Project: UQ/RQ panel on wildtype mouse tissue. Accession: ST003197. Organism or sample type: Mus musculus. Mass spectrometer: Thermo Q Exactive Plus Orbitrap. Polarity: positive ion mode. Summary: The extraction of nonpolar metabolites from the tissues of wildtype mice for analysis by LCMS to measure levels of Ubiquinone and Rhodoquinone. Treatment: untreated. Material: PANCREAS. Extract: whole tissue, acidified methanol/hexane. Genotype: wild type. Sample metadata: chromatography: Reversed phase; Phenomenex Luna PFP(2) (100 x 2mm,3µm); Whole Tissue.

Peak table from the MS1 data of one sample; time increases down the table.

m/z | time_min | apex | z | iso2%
824.661 | 4.41 | 3.0e4 | - | -
631.416 | 4.41 | 2.7e4 | - | -
829.636 | 4.41 | 2.3e4 | - | -
656.530 | 4.41 | 2.1e4 | - | -
764.657 | 4.41 | 1.9e4 | - | -
940.741 | 4.41 | 1.8e4 | - | -
892.696 | 4.41 | 1.8e4 | - | -
939.733 | 4.41 | 1.7e4 | - | -
672.438 | 4.41 | 1.7e4 | - | -
894.696 | 4.42 | 3.8e4 | - | -
694.606 | 4.42 | 3.6e4 | 1 | -
894.173 | 4.42 | 3.4e4 | 1 | -
796.672 | 4.42 | 2.9e4 | - | -
630.405 | 4.42 | 2.8e4 | - | -
703.578 | 4.42 | 2.8e4 | - | -
822.653 | 4.42 | 2.7e4 | - | -
641.453 | 4.42 | 2.7e4 | - | -
840.700 | 4.42 | 2.5e4 | - | -
696.622 | 4.42 | 2.3e4 | - | -
676.528 | 4.42 | 2.2e4 | 2 | -
640.436 | 4.42 | 2.2e4 | - | -
802.595 | 4.42 | 2.2e4 | - | -
883.707 | 4.42 | 2.2e4 | - | -
797.665 | 4.42 | 1.9e4 | - | -
898.750 | 4.42 | 1.9e4 | - | -
923.197 | 4.42 | 1.8e4 | - | -
681.606 | 4.42 | 1.8e4 | - | -
615.502 | 4.42 | 1.7e4 | - | -
692.593 | 4.42 | 1.6e4 | - | -
659.527 | 4.43 | 2.8e4 | - | -
632.414 | 4.43 | 2.8e4 | - | -
757.602 | 4.43 | 2.5e4 | - | -
664.583 | 4.43 | 2.2e4 | - | -
700.564 | 4.43 | 2.2e4 | - | -
910.715 | 4.43 | 2.1e4 | - | -
850.705 | 4.43 | 2.0e4 | - | -
928.722 | 4.43 | 1.8e4 | - | -
633.405 | 4.43 | 1.8e4 | - | -
925.728 | 4.43 | 1.7e4 | - | -
956.740 | 4.43 | 1.6e4 | - | -
955.744 | 4.43 | 1.6e4 | - | -
838.696 | 4.44 | 3.0e4 | - | -
687.583 | 4.44 | 1.9e4 | - | -
887.686 | 4.44 | 1.8e4 | - | -
848.643 | 4.45 | 2.7e4 | 1 | -
686.551 | 4.45 | 2.5e4 | - | -
704.598 | 4.45 | 1.7e4 | - | -
846.616 | 4.46 | 1.5e4 | - | -
752.526 | 4.47 | 3.7e4 | - | -
712.576 | 4.47 | 2.0e4 | - | -
836.706 | 4.47 | 1.5e4 | - | -
796.695 | 4.48 | 2.1e4 | - | -
750.655 | 4.49 | 4.6e4 | 1 | -
864.709 | 4.49 | 4.1e4 | 1 | 80
780.681 | 4.49 | 3.5e4 | - | -
644.491 | 4.49 | 3.1e4 | - | -
966.775 | 4.49 | 2.2e4 | - | -
608.570 | 4.50 | 4.5e4 | - | -
609.570 | 4.50 | 3.4e4 | - | -
681.623 | 4.50 | 3.1e4 | - | -
682.623 | 4.50 | 3.0e4 | - | -
874.616 | 4.50 | 2.9e4 | 1 | -
678.593 | 4.50 | 2.9e4 | - | -
840.688 | 4.50 | 2.6e4 | - | -
766.536 | 4.50 | 2.5e4 | - | -
695.626 | 4.50 | 2.5e4 | - | -
726.591 | 4.50 | 2.5e4 | - | -
978.761 | 4.50 | 2.5e4 | - | -
692.612 | 4.50 | 2.0e4 | - | -
723.636 | 4.50 | 1.8e4 | - | -
856.658 | 4.51 | 4.6e4 | - | -
861.628 | 4.51 | 4.5e4 | - | -
717.425 | 4.51 | 4.4e4 | - | -
876.790 | 4.51 | 3.8e4 | 1 | -
629.552 | 4.51 | 3.1e4 | - | -
755.599 | 4.51 | 3.0e4 | - | -
879.584 | 4.51 | 3.0e4 | - | -
724.661 | 4.51 | 3.0e4 | - | -
932.692 | 4.51 | 2.6e4 | - | -
986.757 | 4.51 | 1.7e4 | - | -
655.577 | 4.51 | 1.6e4 | - | -
712.584 | 4.52 | 4.7e4 | - | -
868.714 | 4.52 | 4.6e4 | - | -
717.549 | 4.52 | 4.5e4 | - | -
778.568 | 4.52 | 4.5e4 | - | -
916.674 | 4.52 | 4.4e4 | - | -
628.512 | 4.52 | 4.4e4 | - | -
883.678 | 4.52 | 4.2e4 | - | -
859.684 | 4.52 | 4.2e4 | - | -
945.730 | 4.52 | 4.1e4 | - | -
974.747 | 4.52 | 4.1e4 | - | -
738.643 | 4.52 | 4.0e4 | 1 | -
743.614 | 4.52 | 4.0e4 | - | -
935.722 | 4.52 | 4.0e4 | - | -
899.752 | 4.52 | 3.8e4 | - | -
655.483 | 4.52 | 3.6e4 | - | -
848.625 | 4.52 | 3.6e4 | - | -
983.715 | 4.52 | 3.5e4 | - | -
827.632 | 4.52 | 3.5e4 | - | -
819.588 | 4.52 | 3.4e4 | - | -
927.721 | 4.52 | 3.4e4 | - | -
972.754 | 4.52 | 3.3e4 | - | -
880.743 | 4.52 | 3.2e4 | - | -
723.496 | 4.52 | 3.1e4 | - | -
604.609 | 4.52 | 3.0e4 | - | -
632.552 | 4.52 | 2.6e4 | - | -
637.582 | 4.52 | 2.4e4 | - | -
847.615 | 4.52 | 2.3e4 | - | -
620.536 | 4.52 | 2.1e4 | - | -
987.737 | 4.52 | 2.0e4 | - | -
630.534 | 4.52 | 2.0e4 | - | -
994.778 | 4.52 | 2.0e4 | - | -
949.664 | 4.52 | 1.8e4 | - | -
637.393 | 4.52 | 1.6e4 | - | -
872.753 | 4.53 | 4.6e4 | - | -
848.766 | 4.53 | 4.6e4 | - | -
777.549 | 4.53 | 4.5e4 | - | -
912.731 | 4.53 | 4.3e4 | - | -
733.542 | 4.53 | 4.3e4 | - | -
853.731 | 4.53 | 4.2e4 | - | -
849.606 | 4.53 | 4.1e4 | - | -
727.600 | 4.53 | 4.0e4 | - | -
841.677 | 4.53 | 3.9e4 | - | -
627.527 | 4.53 | 3.7e4 | - | -
713.585 | 4.53 | 3.7e4 | - | -
866.726 | 4.53 | 3.7e4 | - | -
933.684 | 4.53 | 3.6e4 | - | -
925.751 | 4.53 | 3.4e4 | - | -
718.527 | 4.53 | 3.4e4 | - | -
958.721 | 4.53 | 3.4e4 | - | -
879.761 | 4.53 | 3.2e4 | - | -
839.663 | 4.53 | 3.1e4 | - | -
996.784 | 4.53 | 3.0e4 | - | -
607.571 | 4.53 | 3.0e4 | - | -
862.620 | 4.53 | 3.0e4 | - | -
973.744 | 4.53 | 2.9e4 | - | -
854.708 | 4.53 | 2.7e4 | - | -
901.661 | 4.53 | 2.7e4 | - | -
622.601 | 4.53 | 2.5e4 | - | -
678.604 | 4.53 | 2.4e4 | - | -
873.644 | 4.53 | 2.4e4 | - | -
948.773 | 4.53 | 2.3e4 | - | -
947.739 | 4.53 | 2.3e4 | - | -
977.735 | 4.53 | 2.1e4 | - | -
693.463 | 4.53 | 2.1e4 | - | -
986.738 | 4.53 | 2.0e4 | - | -
640.590 | 4.53 | 1.9e4 | - | -
704.613 | 4.53 | 1.9e4 | - | -
807.550 | 4.54 | 4.5e4 | - | -
852.716 | 4.54 | 4.4e4 | - | -
867.720 | 4.54 | 4.4e4 | - | -
729.618 | 4.54 | 4.3e4 | - | -
907.659 | 4.54 | 3.4e4 | - | -
840.679 | 4.54 | 3.4e4 | - | -
652.614 | 4.54 | 3.2e4 | - | -
664.608 | 4.54 | 3.1e4 | - | -
952.787 | 4.54 | 3.0e4 | - | -
881.747 | 4.54 | 2.9e4 | - | -
671.567 | 4.54 | 2.7e4 | - | -
996.797 | 4.54 | 2.5e4 | - | -
909.705 | 4.55 | 4.6e4 | - | -
826.681 | 4.55 | 4.2e4 | - | -
740.616 | 4.55 | 4.2e4 | - | -
820.702 | 4.55 | 3.5e4 | 1 | -
952.771 | 4.55 | 3.5e4 | - | -
752.666 | 4.55 | 3.3e4 | 1 | -
638.657 | 4.55 | 2.7e4 | 1 | -
953.762 | 4.55 | 2.7e4 | - | -
946.753 | 4.55 | 2.7e4 | - | -
978.779 | 4.55 | 2.5e4 | 1 | -
776.670 | 4.55 | 2.0e4 | - | -
623.594 | 4.55 | 1.7e4 | - | -
709.646 | 4.55 | 1.5e4 | - | -
722.657 | 4.56 | 3.8e4 | - | -
694.641 | 4.56 | 3.6e4 | - | -
656.541 | 4.56 | 2.6e4 | - | -
978.795 | 4.56 | 2.5e4 | - | -
649.446 | 4.56 | 2.4e4 | - | -
731.420 | 4.57 | 2.9e4 | - | -
736.669 | 4.57 | 2.4e4 | - | -
754.638 | 4.57 | 2.1e4 | - | -
764.673 | 4.58 | 4.3e4 | 1 | -
648.582 | 4.58 | 2.6e4 | - | -
878.757 | 4.58 | 2.4e4 | - | -
732.640 | 4.58 | 1.9e4 | - | -
959.739 | 4.58 | 1.7e4 | - | -
706.627 | 4.59 | 3.6e4 | - | -
908.755 | 4.59 | 2.8e4 | - | -
631.563 | 4.59 | 2.8e4 | - | -
775.446 | 4.59 | 2.3e4 | - | -
640.577 | 4.59 | 2.2e4 | - | -
600.468 | 4.59 | 2.1e4 | - | -
757.466 | 4.59 | 1.8e4 | - | -
600.574 | 4.60 | 4.0e4 | - | -
663.592 | 4.60 | 2.8e4 | - | -
619.592 | 4.61 | 3.8e4 | - | -
688.606 | 4.61 | 2.8e4 | - | -
614.549 | 4.62 | 3.5e4 | - | -
650.616 | 4.62 | 2.8e4 | - | -
727.617 | 4.62 | 2.3e4 | - | -
